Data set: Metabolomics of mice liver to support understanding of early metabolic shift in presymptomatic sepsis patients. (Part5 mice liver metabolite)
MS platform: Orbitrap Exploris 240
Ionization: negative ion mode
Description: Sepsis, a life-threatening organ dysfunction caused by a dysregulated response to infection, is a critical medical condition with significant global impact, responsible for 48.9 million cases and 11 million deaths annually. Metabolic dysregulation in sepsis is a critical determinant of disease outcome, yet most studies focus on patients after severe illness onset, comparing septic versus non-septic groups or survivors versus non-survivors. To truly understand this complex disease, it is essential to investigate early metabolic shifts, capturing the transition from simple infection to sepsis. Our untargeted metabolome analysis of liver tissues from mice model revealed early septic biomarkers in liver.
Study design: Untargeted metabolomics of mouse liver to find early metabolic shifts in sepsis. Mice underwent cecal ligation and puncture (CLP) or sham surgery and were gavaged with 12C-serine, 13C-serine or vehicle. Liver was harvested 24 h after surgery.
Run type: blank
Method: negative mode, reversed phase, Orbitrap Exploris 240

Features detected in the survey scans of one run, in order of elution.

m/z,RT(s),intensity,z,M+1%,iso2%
473.191,866,6.9e4,-,-,-
404.161,866,6.4e4,-,-,-
165.894,866,5.3e4,-,-,-
397.138,866,5.3e4,-,-,-
171.947,866,5.1e4,-,-,-
293.179,866,4.3e4,-,-,-
410.198,866,4.2e4,-,-,-
136.892,866,4.1e4,-,-,-
86.947,866,3.6e4,-,-,-
442.152,866,3.2e4,-,-,-
319.889,866,3.1e4,-,-,-
262.858,866,2.7e4,-,-,-
470.198,867,9.8e4,-,-,-
487.170,867,6.8e4,-,-,-
175.962,867,6.3e4,-,-,-
465.166,867,5.4e4,-,-,-
398.887,867,4.6e4,-,-,-
538.801,867,4.3e4,-,-,-
477.141,867,3.9e4,-,-,-
101.981,867,3.9e4,-,-,-
419.240,867,3.7e4,-,-,-
235.827,867,3.5e4,-,-,-
542.180,867,3.4e4,-,-,-
174.961,867,3.2e4,-,-,-
407.879,867,2.7e4,-,-,-
325.906,867,2.7e4,-,-,-
622.761,868,6.0e4,-,-,-
712.459,868,4.9e4,-,-,-
244.884,868,4.8e4,-,-,-
538.187,868,4.1e4,-,-,-
524.776,868,4.1e4,-,-,-
365.884,868,3.8e4,-,-,-
189.940,868,3.5e4,-,-,-
248.922,868,2.9e4,-,-,-
159.878,868,2.7e4,-,-,-
518.831,868,4.2e4,-,-,-
130.984,868,4.0e4,-,-,-
561.865,868,3.7e4,-,-,-
340.203,868,3.7e4,-,-,-
672.780,868,3.1e4,-,-,-
565.096,869,3.7e4,-,-,-
292.883,869,3.5e4,-,-,-
251.915,869,3.0e4,-,-,-
501.155,870,3.9e4,-,-,-
744.784,870,3.4e4,-,-,-
190.923,870,3.1e4,-,-,-
754.739,870,4.5e4,-,-,-
131.944,870,4.0e4,-,-,-
178.960,870,3.6e4,-,-,-
402.852,870,2.6e4,-,-,-
204.974,871,3.4e4,-,-,-
336.846,871,3.0e4,-,-,-
343.893,871,2.8e4,-,-,-
444.879,871,2.6e4,-,-,-
182.902,872,3.8e4,-,-,-
617.768,872,2.9e4,-,-,-
266.896,872,4.2e4,-,-,-
669.749,872,3.5e4,-,-,-
191.843,872,2.6e4,-,-,-
518.832,873,4.2e4,-,-,-
455.786,873,3.7e4,-,-,-
597.790,873,3.5e4,-,-,-
522.777,873,3.1e4,-,-,-
306.925,873,2.9e4,-,-,-
174.961,873,2.6e4,-,-,-
238.858,874,2.6e4,-,-,-
195.855,874,4.4e4,-,-,-
216.870,874,3.8e4,-,-,-
678.797,874,3.1e4,-,-,-
256.868,874,2.7e4,-,-,-
324.908,875,4.2e4,-,-,-
619.767,875,3.9e4,-,-,-
236.920,875,3.1e4,-,-,-
285.853,876,4.7e4,-,-,-
141.936,876,3.6e4,-,-,-
203.074,876,3.4e4,-,-,-
130.984,876,3.3e4,-,-,-
388.890,876,2.9e4,-,-,-
312.836,876,6.8e4,-,-,-
225.799,876,4.8e4,-,-,-
176.875,876,4.7e4,-,-,-
199.851,876,4.1e4,-,-,-
86.947,876,3.9e4,-,-,-
246.908,876,3.7e4,-,-,-
136.892,876,3.6e4,-,-,-
611.717,876,3.6e4,-,-,-
624.755,876,3.4e4,-,-,-
793.691,876,3.4e4,-,-,-
147.935,877,4.0e4,-,-,-
173.876,877,3.7e4,-,-,-
210.916,877,3.2e4,-,-,-
146.942,877,3.1e4,-,-,-
135.895,877,3.0e4,-,-,-
264.889,877,2.7e4,-,-,-
156.895,878,4.3e4,-,-,-
507.835,878,3.4e4,-,-,-
172.894,878,3.3e4,-,-,-
181.977,878,2.9e4,-,-,-
538.801,878,2.9e4,-,-,-
328.891,878,2.9e4,-,-,-
228.897,878,2.7e4,-,-,-
418.846,878,4.4e4,-,-,-
159.887,878,3.8e4,-,-,-
262.858,878,3.2e4,-,-,-
157.881,878,3.1e4,-,-,-
192.890,878,2.6e4,-,-,-
478.777,879,5.8e4,-,-,-
582.881,879,4.0e4,-,-,-
464.803,879,3.5e4,-,-,-
654.720,879,3.5e4,-,-,-
155.897,879,3.5e4,-,-,-
330.899,879,3.2e4,-,-,-
306.860,879,3.0e4,-,-,-
327.906,879,2.9e4,-,-,-
500.784,879,2.7e4,-,-,-
193.997,879,2.5e4,-,-,-
146.884,880,3.8e4,-,-,-
191.946,880,3.2e4,-,-,-
482.811,880,2.7e4,-,-,-
526.183,880,2.3e4,-,-,-
102.934,880,8.8e4,-,-,-
235.827,880,3.4e4,-,-,-
318.799,880,3.2e4,-,-,-
673.705,880,2.9e4,-,-,-
349.904,880,2.8e4,-,-,-
498.850,880,2.6e4,-,-,-
293.179,881,3.7e4,-,-,-
136.872,881,3.6e4,-,-,-
75.009,881,2.6e4,-,-,-
159.947,881,2.5e4,-,-,-
157.863,881,3.5e4,-,-,-
250.884,881,3.4e4,-,-,-
234.932,881,2.5e4,-,-,-
224.909,882,4.2e4,-,-,-
550.799,882,3.6e4,-,-,-
117.000,883,3.3e4,-,-,-
165.894,883,3.1e4,-,-,-
261.881,883,3.3e4,-,-,-
624.755,883,3.2e4,-,-,-
132.960,883,2.4e4,-,-,-
172.830,884,3.6e4,-,-,-
189.940,884,3.5e4,-,-,-
197.924,884,3.2e4,-,-,-
158.893,884,2.8e4,-,-,-
135.905,884,2.7e4,-,-,-
274.960,885,4.3e4,-,-,-
214.880,885,3.4e4,-,-,-
187.873,885,3.1e4,-,-,-
257.920,885,4.2e4,-,-,-
199.887,885,3.2e4,-,-,-
407.879,885,2.9e4,-,-,-
606.789,885,2.7e4,-,-,-
679.705,885,2.7e4,-,-,-
497.814,886,3.7e4,-,-,-
350.858,886,3.4e4,-,-,-
669.749,886,2.9e4,-,-,-
349.867,887,5.0e4,-,-,-
236.879,887,4.0e4,-,-,-
327.831,887,3.6e4,-,-,-
522.777,887,3.4e4,-,-,-
320.834,887,2.7e4,-,-,-
495.792,887,2.5e4,-,-,-
488.808,887,2.4e4,-,-,-
403.849,888,2.9e4,-,-,-
325.907,888,2.8e4,-,-,-
172.894,888,2.6e4,-,-,-
178.949,888,2.5e4,-,-,-
388.890,888,2.4e4,-,-,-
131.935,889,3.2e4,-,-,-
186.853,889,3.1e4,-,-,-
369.878,889,3.1e4,-,-,-
181.977,889,2.9e4,-,-,-
557.815,889,2.9e4,-,-,-
234.932,889,2.8e4,-,-,-
483.791,889,3.2e4,-,-,-
582.881,891,4.4e4,-,-,-
594.838,891,3.2e4,-,-,-
553.876,891,3.0e4,-,-,-
120.908,891,2.9e4,-,-,-
167.923,891,2.6e4,-,-,-
398.887,891,2.6e4,-,-,-
102.957,891,2.4e4,-,-,-
193.839,892,3.6e4,-,-,-
306.908,892,2.5e4,-,-,-
218.868,893,3.2e4,-,-,-
418.846,893,3.2e4,-,-,-
224.909,893,3.0e4,-,-,-
444.878,893,2.5e4,-,-,-
426.103,893,2.4e4,-,-,-
197.924,893,2.4e4,-,-,-
672.780,893,3.9e4,-,-,-
102.942,893,3.4e4,-,-,-
349.904,893,3.3e4,-,-,-
304.914,894,6.2e4,-,-,-
225.799,894,3.3e4,-,-,-
319.890,894,3.3e4,-,-,-
138.899,894,2.5e4,-,-,-
186.853,894,2.5e4,-,-,-
754.077,895,3.2e4,-,-,-
128.871,895,2.9e4,-,-,-
190.924,895,2.9e4,-,-,-
385.163,895,3.5e4,-,-,-
493.855,895,3.1e4,-,-,-
134.875,895,3.1e4,-,-,-
221.842,895,3.1e4,-,-,-
181.907,895,2.8e4,-,-,-
146.942,897,2.7e4,-,-,-
450.843,897,2.5e4,-,-,-
155.897,898,2.8e4,-,-,-
